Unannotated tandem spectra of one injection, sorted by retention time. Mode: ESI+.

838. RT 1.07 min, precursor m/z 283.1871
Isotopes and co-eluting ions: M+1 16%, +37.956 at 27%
# mass/charge int
41.9769 250
45.0354 750
69.0693 500
81.0732 500
89.0594 1000
95.0893 500
97.0591 250
98.9386 250
100.0826 250
105.0409 250
107.0263 250
150.1431 500
196.1130 500
198.0959 500

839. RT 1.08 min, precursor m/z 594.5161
# mass/charge int
176.9277 333
180.0784 333
184.0854 1000
185.8381 333
196.1071 333
198.7888 333
284.8796 667
386.2076 667
419.3959 667
422.7931 667
448.2182 667
519.8364 667
521.0002 667
529.8656 667

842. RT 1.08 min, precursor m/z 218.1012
# mass/charge int
43.0572 118
44.0514 118
57.0713 177
62.0607 118
70.0678 593
71.0879 177
87.0285 118
88.0805 659
102.0931 236
106.0875 395
118.0722 118
120.9204 118
145.0804 1000
147.0660 118

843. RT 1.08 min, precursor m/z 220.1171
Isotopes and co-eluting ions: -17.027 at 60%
# mass/charge int
55.0218 500
57.0713 250
58.0833 250
60.0250 250
64.9239 250
88.0805 500
107.0494 500
129.0597 500
145.0821 500
157.0818 1000
185.0722 750
200.1978 500
203.0854 500
218.2158 750

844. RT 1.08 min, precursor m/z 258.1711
# mass/charge int
43.0572 102
54.9458 102
56.0335 102
57.0723 102
58.0629 102
70.0678 1000
72.0868 102
79.0585 102
81.9561 102
91.0584 203
105.0738 203
117.0726 508
144.0867 508
185.0760 203

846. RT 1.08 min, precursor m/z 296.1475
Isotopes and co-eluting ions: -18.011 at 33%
# mass/charge int
45.0344 89
49.9201 44
57.0766 89
59.0545 44
64.8922 44
69.0703 44
81.0654 44
88.0766 89
106.0919 89
149.0256 89
150.0860 390
237.9456 89
270.2860 133
288.3003 1000

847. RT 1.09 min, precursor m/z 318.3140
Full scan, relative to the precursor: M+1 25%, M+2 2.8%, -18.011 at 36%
# mass/charge int
57.0734 62
70.0655 62
88.0779 234
102.0931 129
256.2745 1000
270.2929 50
282.2687 50
300.3013 131
318.3128 917

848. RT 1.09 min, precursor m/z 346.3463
# mass/charge int
88.0792 118
98.9846 50
256.2790 110
284.3077 869
318.3178 155
328.3423 50
346.3423 1000

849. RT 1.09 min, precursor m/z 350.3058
# mass/charge int
70.0655 132
79.0598 132
86.0962 132
88.0713 132
89.0632 132
110.0245 132
113.0582 132
121.8324 132
200.2137 265
244.2322 899
284.3053 883
288.2573 839
346.3553 1000
350.3055 934

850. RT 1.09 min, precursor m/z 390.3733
# mass/charge int
45.0712 200
54.9343 100
70.0608 100
83.9593 100
110.8870 100
117.9837 100
123.0531 100
144.9281 100
146.1182 100
230.1393 200
244.2388 200
284.3101 200
328.3398 301
390.3719 1000

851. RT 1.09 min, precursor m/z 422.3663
# mass/charge int
88.1069 129
95.0877 129
123.0656 259
124.0607 129
134.8289 129
135.0820 129
148.1827 129
160.8203 259
223.1322 259
272.2766 388
284.3148 259
316.3026 259
390.3802 259
422.3676 1000

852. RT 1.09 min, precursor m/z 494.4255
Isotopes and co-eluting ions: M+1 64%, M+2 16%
# mass/charge int
145.0685 19
153.8454 19
184.0488 19
223.0567 19
244.2959 19
260.0228 19
294.1087 19
300.2989 38
316.2851 19
326.2118 19
344.3287 109
388.3613 57
422.3618 38
494.4238 1000

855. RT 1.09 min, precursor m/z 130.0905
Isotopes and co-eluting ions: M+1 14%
# mass/charge int
70.0678 1000
77.0422 43

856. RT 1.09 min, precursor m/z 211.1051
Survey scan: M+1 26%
# mass/charge int
59.0502 69
68.0510 69
70.0667 1000
130.0659 69
184.0984 69
194.0790 104
196.0792 69
211.1061 963

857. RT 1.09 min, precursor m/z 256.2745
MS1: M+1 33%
# mass/charge int
43.0554 66
45.0354 328
52.0595 66
55.0531 66
70.0678 66
83.0642 66
85.1003 66
88.0766 131
89.0632 1000
95.0932 66
98.1237 66
133.0933 131
164.9708 66
211.1020 131

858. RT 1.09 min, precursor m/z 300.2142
# mass/charge int
45.0354 674
56.0524 129
57.0723 129
67.0541 97
69.0727 129
89.0632 1000
93.0703 129
95.0877 129
96.0839 97
133.0917 287
135.0803 129
252.2810 161
264.2801 129
282.2900 372

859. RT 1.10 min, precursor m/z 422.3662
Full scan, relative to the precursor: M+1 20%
# mass/charge int
45.0344 131
89.0619 262
123.0656 262
129.0533 262
135.0820 262
179.1100 394
223.1427 262
272.2766 394
282.2829 394
316.2976 722
340.3788 262
360.3188 262
373.6665 262
422.3618 1000

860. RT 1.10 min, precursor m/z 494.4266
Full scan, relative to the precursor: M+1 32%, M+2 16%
# mass/charge int
53.9296 19
57.9966 19
93.9278 19
127.0812 19
150.8393 19
190.1326 19
195.2476 19
220.1424 19
242.3077 19
272.9008 19
344.3287 160
388.3613 56
422.3532 38
494.4238 1000

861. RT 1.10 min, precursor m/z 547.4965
# mass/charge int
61.9876 162
83.0885 162
85.1016 162
96.8873 162
97.0977 162
109.0742 162
110.0023 162
117.9135 162
123.1140 162
133.0804 162
172.2074 323
237.2351 323
344.3287 323
494.4363 1000

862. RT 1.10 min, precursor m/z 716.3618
# mass/charge int
184.0774 396
575.5255 1000

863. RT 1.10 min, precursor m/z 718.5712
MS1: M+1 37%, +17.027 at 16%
# mass/charge int
184.0793 1000
718.5647 826

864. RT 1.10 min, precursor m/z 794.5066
# mass/charge int
184.0793 931
651.5394 42
653.5930 206
718.5647 1000
735.4877 42

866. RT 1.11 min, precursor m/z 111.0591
# mass/charge int
55.0395 43
56.0513 43
69.0504 43
81.0477 511
82.0566 1000
83.0642 172
93.0459 43
111.0617 43

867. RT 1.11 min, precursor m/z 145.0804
# mass/charge int
42.9088 91
43.0553 91
54.0349 91
62.9317 1000
70.0302 182
77.0385 91
81.0464 365
82.0592 91
91.0571 182
103.9588 182
118.0676 182
128.0446 182
131.9688 182
145.0803 273

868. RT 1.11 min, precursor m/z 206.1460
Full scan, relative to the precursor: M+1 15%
# mass/charge int
41.0370 333
43.0185 667
44.0458 333
45.0334 667
56.0156 667
57.0362 333
58.0683 667
62.9317 333
67.0564 333
74.0230 667
76.0793 1000
84.0572 333
85.0665 667
89.9087 333

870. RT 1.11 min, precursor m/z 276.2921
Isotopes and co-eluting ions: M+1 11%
# mass/charge int
70.0666 68
88.0792 96
106.0904 90
256.2744 135
274.2885 1000
276.2891 165

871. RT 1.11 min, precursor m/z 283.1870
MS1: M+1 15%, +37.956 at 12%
# mass/charge int
45.0344 362
56.0492 181
67.0552 91
71.0654 91
88.0752 91
89.0632 271
91.0530 91
95.0849 91
105.0709 181
106.0658 91
107.0857 91
167.0985 181
258.2332 271
276.2868 1000

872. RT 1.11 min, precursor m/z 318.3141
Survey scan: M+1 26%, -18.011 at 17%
# mass/charge int
70.0678 59
88.0779 192
102.0944 93
256.2721 1000
300.3036 77
318.3152 725

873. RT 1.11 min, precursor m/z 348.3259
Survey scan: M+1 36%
# mass/charge int
70.0690 70
88.0805 174
102.0944 104
256.2789 1000
300.3012 104
318.3127 856
348.3274 362

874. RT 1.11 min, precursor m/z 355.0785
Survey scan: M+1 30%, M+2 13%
# mass/charge int
60.0043 57
72.0724 57
79.0847 57
109.0272 113
141.0745 170
153.0028 113
181.0694 113
197.0663 113
245.1136 170
261.0344 1000
273.1027 226
274.1139 170
348.3327 113
355.0798 385

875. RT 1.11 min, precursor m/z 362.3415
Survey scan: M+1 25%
# mass/charge int
70.0643 73
88.0765 73
102.0944 73
114.0616 37
136.0637 37
181.0713 37
194.1709 37
236.2058 37
248.8240 37
256.2744 562
261.0276 146
300.3012 239
344.3337 110
362.3435 1000

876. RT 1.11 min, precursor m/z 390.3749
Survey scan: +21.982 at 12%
# mass/charge int
42.0296 22
46.0749 22
61.9865 22
80.8706 22
84.9421 22
88.0818 22
91.0329 22
102.0348 22
284.3052 126
300.3134 44
328.3422 243
362.3462 44
372.3689 44
390.3745 1000

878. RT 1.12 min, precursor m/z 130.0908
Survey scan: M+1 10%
# mass/charge int
70.0666 1000

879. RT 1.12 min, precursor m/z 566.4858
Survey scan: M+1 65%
# mass/charge int
60.9025 83
70.0655 1000
76.0058 83
77.0409 83
103.0566 83
129.1555 83
130.0674 83
170.9831 83
184.0907 167
194.9060 83
205.0488 83
253.8862 83
263.1571 83
282.3040 125

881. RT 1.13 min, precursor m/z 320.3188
# mass/charge int
44.0486 56
44.9119 56
45.0363 56
84.0856 112
88.0766 168
102.0959 168
113.0059 112
214.8511 112
241.8375 112
256.2790 112
257.2811 168
258.2784 543
302.3114 112
320.3218 1000

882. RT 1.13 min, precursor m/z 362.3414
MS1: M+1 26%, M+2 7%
# mass/charge int
70.0678 40
88.0779 100
102.0916 40
105.0579 40
132.1029 40
238.2557 40
256.2722 962
258.2897 40
300.3013 537
318.1874 40
320.3193 80
344.3312 80
362.3410 1000

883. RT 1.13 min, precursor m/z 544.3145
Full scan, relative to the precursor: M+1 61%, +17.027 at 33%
# mass/charge int
70.0655 73
130.0899 1000
256.2677 48
300.3013 48
362.3276 97
452.0517 48
530.8290 48

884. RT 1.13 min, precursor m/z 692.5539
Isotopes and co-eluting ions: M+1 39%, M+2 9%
# mass/charge int
184.0793 1000

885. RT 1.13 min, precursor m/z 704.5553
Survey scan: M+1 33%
# mass/charge int
184.0812 1000
704.5553 695

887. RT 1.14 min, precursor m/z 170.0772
# mass/charge int
69.9185 200
75.0032 200
78.0372 200
81.0464 200
82.0478 200
82.8914 200
92.0522 600
93.0594 600
115.0619 200
116.0620 400
143.0696 400
153.0498 600
154.0546 400
170.0766 1000

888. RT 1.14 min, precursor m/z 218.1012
# mass/charge int
43.0572 43
57.0734 43
58.9951 43
70.0678 58
71.0879 43
88.0805 132
102.0945 58
118.0692 58
145.0804 1000
157.0800 58
200.2037 88

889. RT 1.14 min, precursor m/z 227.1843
# mass/charge int
41.9386 250
55.0552 250
69.0703 250
70.0643 250
71.0856 250
73.0697 250
79.0448 250
81.0578 250
96.0838 1000
100.1147 500
114.0991 1000
145.0804 750
163.0773 500
227.1810 1000

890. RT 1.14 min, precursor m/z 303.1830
# mass/charge int
70.0643 500
75.9972 500
78.9648 500
84.0546 500
87.9118 500
90.8694 500
102.0959 1000
111.9908 500
116.0242 500
127.1382 500
136.0310 500
200.1500 1000
273.3026 1000
285.3062 1000

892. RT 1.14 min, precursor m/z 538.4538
# mass/charge int
119.0868 1000
123.0578 591
124.0623 237
147.0711 355
149.0719 237
261.0367 237
281.0681 473
282.0751 355
283.0579 591
342.0323 237
415.0461 237
417.0584 355
505.1183 355
538.4523 975

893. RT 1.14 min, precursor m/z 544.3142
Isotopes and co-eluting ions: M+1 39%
# mass/charge int
70.0678 156
82.9579 52
110.9225 52
112.0919 52
130.0899 1000
136.0769 52
138.0925 52
141.9338 52
163.8284 52
281.8084 104
283.0531 104
361.0954 104
494.1550 104
538.4882 104

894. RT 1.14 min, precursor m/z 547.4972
# mass/charge int
69.0715 500
79.0573 250
81.0755 250
95.0836 250
109.1021 250
121.1028 250
130.0899 500
131.0953 250
135.1195 250
166.8099 250
183.9115 500
199.1353 500
483.2102 500
547.5038 1000

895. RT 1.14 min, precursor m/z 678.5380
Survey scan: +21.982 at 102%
# mass/charge int
48.9488 107
58.0233 107
59.0728 107
71.0524 107
72.0748 107
81.0654 107
115.8744 107
161.0039 107
184.0774 1000
211.8991 107
240.3035 107
265.0437 107
547.4840 213
678.5347 320

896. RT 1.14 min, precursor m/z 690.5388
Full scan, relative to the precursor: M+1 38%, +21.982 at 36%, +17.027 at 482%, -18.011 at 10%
# mass/charge int
111.1224 49
115.0800 49
116.9570 49
125.1463 97
183.0891 97
184.0774 1000
189.8846 49
193.2146 49
211.9768 49
234.1820 49
280.2747 97
548.4907 97
549.5016 934
678.5237 97

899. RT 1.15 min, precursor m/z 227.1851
# mass/charge int
41.0379 103
43.0203 103
45.9453 103
69.0738 412
70.0678 206
72.0450 206
79.0560 309
96.0838 676
97.0658 206
100.1161 206
113.1150 412
114.0931 1000
209.1727 206
227.1831 765

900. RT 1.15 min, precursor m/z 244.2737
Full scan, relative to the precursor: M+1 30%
# mass/charge int
57.0723 116
58.0704 174
67.0564 116
71.0867 116
74.0267 116
76.0781 116
100.9249 58
102.0803 58
110.1394 58
117.0589 116
130.0691 1000
135.0852 116
144.0732 232
187.0812 116

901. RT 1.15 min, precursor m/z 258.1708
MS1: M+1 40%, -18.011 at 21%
# mass/charge int
57.0734 48
70.0655 1000
115.0905 81
144.0867 512

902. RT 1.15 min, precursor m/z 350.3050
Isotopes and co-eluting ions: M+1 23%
# mass/charge int
70.0667 221
84.0791 61
114.0961 61
132.1061 91
146.1199 61
147.0864 61
148.0886 61
156.1812 61
176.1338 61
200.2037 152
201.0138 61
244.2365 1000
288.2644 370
350.3001 587

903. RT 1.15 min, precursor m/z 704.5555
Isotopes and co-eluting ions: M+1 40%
# mass/charge int
184.0812 1000
704.5553 602

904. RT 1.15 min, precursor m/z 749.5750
# mass/charge int
184.0831 673
704.5516 1000

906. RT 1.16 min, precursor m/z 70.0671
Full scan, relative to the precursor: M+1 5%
# mass/charge int
40.5066 500
41.0307 500
41.5708 1000
41.9186 428
42.0378 428
42.9632 428
43.9554 428
46.7067 500
47.9422 428
50.8799 500
53.0180 500
66.5499 500
68.0533 1000
70.0655 1000

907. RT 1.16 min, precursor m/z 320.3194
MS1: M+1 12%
# mass/charge int
49.9340 83
71.0654 166
88.0818 166
89.0805 166
100.0233 83
101.9610 83
102.0930 166
147.0540 83
151.1208 83
171.0898 83
256.2699 249
257.2788 249
258.2784 641
320.3218 1000

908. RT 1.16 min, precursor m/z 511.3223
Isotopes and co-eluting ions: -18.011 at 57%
# mass/charge int
115.0634 85
121.1044 85
123.0531 85
128.9799 85
135.1081 85
139.1167 85
144.1103 85
163.1509 85
166.9442 85
199.9592 85
258.2807 170
265.2702 170
339.2984 1000
469.4235 170

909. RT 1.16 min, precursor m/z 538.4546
# mass/charge int
73.0493 116
119.0868 248
123.0562 154
135.0885 116
147.0694 226
149.0599 116
281.0658 554
282.0609 332
283.0578 376
343.0311 154
388.3529 154
417.0440 193
505.1151 154
538.4556 1000

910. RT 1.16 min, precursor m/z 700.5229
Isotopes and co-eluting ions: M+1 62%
# mass/charge int
142.1700 174
142.9301 87
143.0999 87
148.9895 87
157.0237 87
165.2146 87
184.0774 1000
186.0542 87
193.8519 87
197.1709 87
221.0901 174
521.9876 174
538.4458 260
559.4791 174

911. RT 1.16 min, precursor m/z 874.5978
# mass/charge int
163.9183 250
171.7890 500
172.8369 250
176.8358 250
184.0755 1000
187.8990 500
217.2494 500
339.7748 500
633.9175 500
648.4364 500
676.7092 500
687.3454 500
700.5174 500
819.5853 1000

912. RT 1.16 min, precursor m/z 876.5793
# mass/charge int
169.9721 666
184.0755 1000
187.7719 333
193.9928 333
201.8556 333
213.9724 333
381.4572 666
414.9372 666
573.8980 666
577.5432 666
630.6558 666
752.5420 666
821.6063 666
874.6177 666

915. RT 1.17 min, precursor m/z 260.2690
# mass/charge int
57.0734 500
69.0703 500
70.0679 750
86.0989 500
88.0819 500
102.0959 500
106.0876 750
107.0872 250
163.0864 500
188.0726 500
227.1155 750
242.1437 500
242.2618 750
260.2699 1000

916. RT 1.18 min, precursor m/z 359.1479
# mass/charge int
72.9340 667
75.9765 333
99.0503 667
103.0367 333
107.0349 333
111.8912 333
112.0429 333
117.0635 667
147.1205 667
172.0895 667
243.0981 1000
245.9947 667
285.1045 667
286.1401 667

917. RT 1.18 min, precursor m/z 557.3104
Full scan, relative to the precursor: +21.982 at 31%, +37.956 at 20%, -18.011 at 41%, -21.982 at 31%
# mass/charge int
141.0379 157
144.9586 157
145.0686 157
148.8936 157
149.1406 157
150.0654 157
155.0121 157
159.2009 157
293.2346 313
311.2541 313
333.7325 313
385.2850 1000
447.8605 313
506.6578 313

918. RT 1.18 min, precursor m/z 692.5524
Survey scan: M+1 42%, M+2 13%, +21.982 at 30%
# mass/charge int
184.0794 1000
692.5544 496

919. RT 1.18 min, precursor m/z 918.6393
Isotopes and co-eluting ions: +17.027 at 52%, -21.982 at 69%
# mass/charge int
74.9850 215
125.0049 215
125.1228 215
166.9515 215
184.0813 1000
198.9054 215
199.8778 215
341.7908 215
430.6686 215
448.7234 215
482.8891 215
592.3629 215
650.4961 215
692.5618 877

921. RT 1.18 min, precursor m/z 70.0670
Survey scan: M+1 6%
# mass/charge int
40.9642 214
42.0361 250
44.0525 214
47.9170 214
48.0640 214
48.3157 250
49.0256 214
50.9070 250
53.3553 250
57.5747 250
61.5338 250
63.0913 250
65.0328 250
70.0668 1000

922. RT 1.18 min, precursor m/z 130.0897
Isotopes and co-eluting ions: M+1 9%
# mass/charge int
70.0668 1000

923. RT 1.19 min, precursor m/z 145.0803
# mass/charge int
62.9307 272
70.0668 1000
91.0572 89
117.0621 45
118.0679 67
128.0529 67
130.0661 45
145.0840 67

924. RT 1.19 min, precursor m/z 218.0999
# mass/charge int
43.0545 52
57.0703 52
70.0668 63
88.0807 71
91.0532 42
106.0906 62
118.0679 105
145.0806 1000
147.0594 52

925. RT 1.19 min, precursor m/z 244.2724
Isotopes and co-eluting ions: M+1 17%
# mass/charge int
43.0573 97
56.9494 97
57.0714 292
58.0662 195
65.9962 97
71.0881 195
74.0244 292
76.0783 195
117.0606 195
130.0677 882
145.0789 808
188.1287 195
226.2609 195
244.2722 1000

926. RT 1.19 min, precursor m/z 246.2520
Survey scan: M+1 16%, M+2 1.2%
# mass/charge int
41.0398 41
43.0545 197
44.0515 91
57.0724 262
58.9963 48
70.0656 435
71.0869 41
85.1056 41
88.0780 760
102.0961 149
106.0877 385
202.2275 47
228.2376 220
246.2530 1000

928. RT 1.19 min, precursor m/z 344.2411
# mass/charge int
45.0335 686
52.9118 49
73.0074 49
89.0621 1000
93.0352 49
98.9889 146
101.0240 49
106.0877 49
114.0393 49
133.0919 409
174.9945 97
177.1184 97
215.0308 97
327.0988 146

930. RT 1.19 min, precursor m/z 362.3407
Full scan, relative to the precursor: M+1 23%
# mass/charge int
70.0668 58
132.1064 58
146.1236 47
256.2727 191
261.0327 47
300.2970 694
362.3416 1000

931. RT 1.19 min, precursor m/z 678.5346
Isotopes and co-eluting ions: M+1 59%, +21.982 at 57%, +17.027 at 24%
# mass/charge int
45.0260 94
55.9925 94
57.0151 94
64.9670 94
105.0668 94
124.1204 94
128.0863 94
174.9127 94
184.0777 1000
198.1434 187
300.3091 374
362.3416 797
652.8577 187
678.5287 869

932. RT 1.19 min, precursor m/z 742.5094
# mass/charge int
61.0354 50
86.0964 50
145.0078 50
146.9861 50
153.1683 50
169.1270 50
170.8089 100
184.0777 986
200.7792 50
221.1511 50
313.2860 100
601.5419 1000
678.5397 100
683.4320 150

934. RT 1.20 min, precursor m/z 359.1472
# mass/charge int
51.9086 233
73.0290 683
86.0964 350
99.0491 233
108.9937 233
115.0892 233
117.0561 683
174.9313 233
205.1338 233
226.0686 233
243.0963 1000
269.1140 467
285.1073 467
342.1110 350

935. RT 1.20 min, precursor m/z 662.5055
# mass/charge int
79.0124 98
97.1075 98
99.0840 98
99.9645 98
111.0960 98
130.0870 98
133.0887 98
141.9324 98
156.1166 98
160.0303 98
175.1395 147
184.0834 1000
187.1142 98
521.4750 909

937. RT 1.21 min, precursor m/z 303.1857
# mass/charge int
70.0644 667
71.0738 667
83.0874 667
87.0536 667
136.8438 333
137.0691 333
137.8221 333
171.1029 667
172.0989 667
200.1544 1000
204.1466 667
214.1044 1000
285.1097 667
285.3019 667

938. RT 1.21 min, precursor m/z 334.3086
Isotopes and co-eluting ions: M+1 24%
# mass/charge int
45.0335 119
49.9827 119
70.0644 119
84.0458 178
88.0767 119
102.0918 119
144.0684 119
147.0850 119
228.2418 873
231.1000 119
265.8158 119
272.2678 1000
287.9739 119
334.3058 919

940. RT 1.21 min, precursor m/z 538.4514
# mass/charge int
120.0922 95
147.0713 131
149.0687 76
223.0717 76
281.0616 289
282.0662 95
283.0560 307
341.0305 76
343.0344 136
344.3318 95
388.3564 95
416.0524 76
417.0505 243
538.4533 1000

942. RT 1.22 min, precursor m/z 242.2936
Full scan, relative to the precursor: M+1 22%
# mass/charge int
41.0407 200
43.0527 200
45.0364 200
46.0722 400
57.0746 200
59.9239 200
60.0513 200
69.0716 600
71.0892 200
73.0314 200
78.9300 200
150.8482 400
184.1807 400
242.2949 1000

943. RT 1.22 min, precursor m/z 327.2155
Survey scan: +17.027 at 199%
# mass/charge int
57.0693 44
70.0656 44
80.9757 44
89.0621 66
98.9861 1000
117.8725 44
122.0763 66
123.0861 44
137.0856 44
152.0641 44
153.0796 44
160.9703 44
215.0307 44
233.0504 66

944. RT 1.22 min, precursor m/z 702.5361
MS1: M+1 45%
# mass/charge int
184.0815 1000
561.4998 77
702.5325 554

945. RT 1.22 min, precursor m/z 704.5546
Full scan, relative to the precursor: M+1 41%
# mass/charge int
184.0796 1000
704.5529 673

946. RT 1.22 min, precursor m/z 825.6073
# mass/charge int
184.0796 731
704.5529 1000

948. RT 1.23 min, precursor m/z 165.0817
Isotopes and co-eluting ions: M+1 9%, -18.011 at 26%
# mass/charge int
41.0389 216
43.0296 216
45.0345 412
53.0376 216
55.0563 353
57.0353 216
69.0354 1000
77.0423 274
80.0501 274
83.0502 412
85.0356 392
120.0475 353
122.1026 510
148.0461 274

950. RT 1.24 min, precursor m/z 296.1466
# mass/charge int
59.0502 44
87.0496 44
149.0258 166
150.0810 151
164.0968 1000

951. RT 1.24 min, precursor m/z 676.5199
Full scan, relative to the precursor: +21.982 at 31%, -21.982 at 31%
# mass/charge int
89.0620 50
122.1523 50
161.9024 50
162.0473 50
181.1643 50
184.0796 1000
204.7856 50
215.2368 50
335.9754 50
338.1918 50
361.7505 50
419.2949 50
535.4929 324
676.5128 281

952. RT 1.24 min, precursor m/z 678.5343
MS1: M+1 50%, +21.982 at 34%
# mass/charge int
184.0796 1000
678.5284 323

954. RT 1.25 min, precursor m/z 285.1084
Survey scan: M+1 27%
# mass/charge int
68.9701 250
74.8855 250
85.0590 250
95.9162 250
103.1269 250
105.1346 250
116.0927 250
138.0154 250
141.0650 250
159.1020 250
164.0700 250
214.1026 500
242.1006 1000
285.1077 1000

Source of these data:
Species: Homo sapiens
MS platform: ABI Sciex 6600 TripleTOF
This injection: material: breast cancer cells; genotype: YEATS6 knockdown; strain: MCF-7; chromatography: Reversed phase; ACQUITY UPLC BEH Amide (100 x 2.1mm,1.7um); sample source: MCF-7 cell
Dataset: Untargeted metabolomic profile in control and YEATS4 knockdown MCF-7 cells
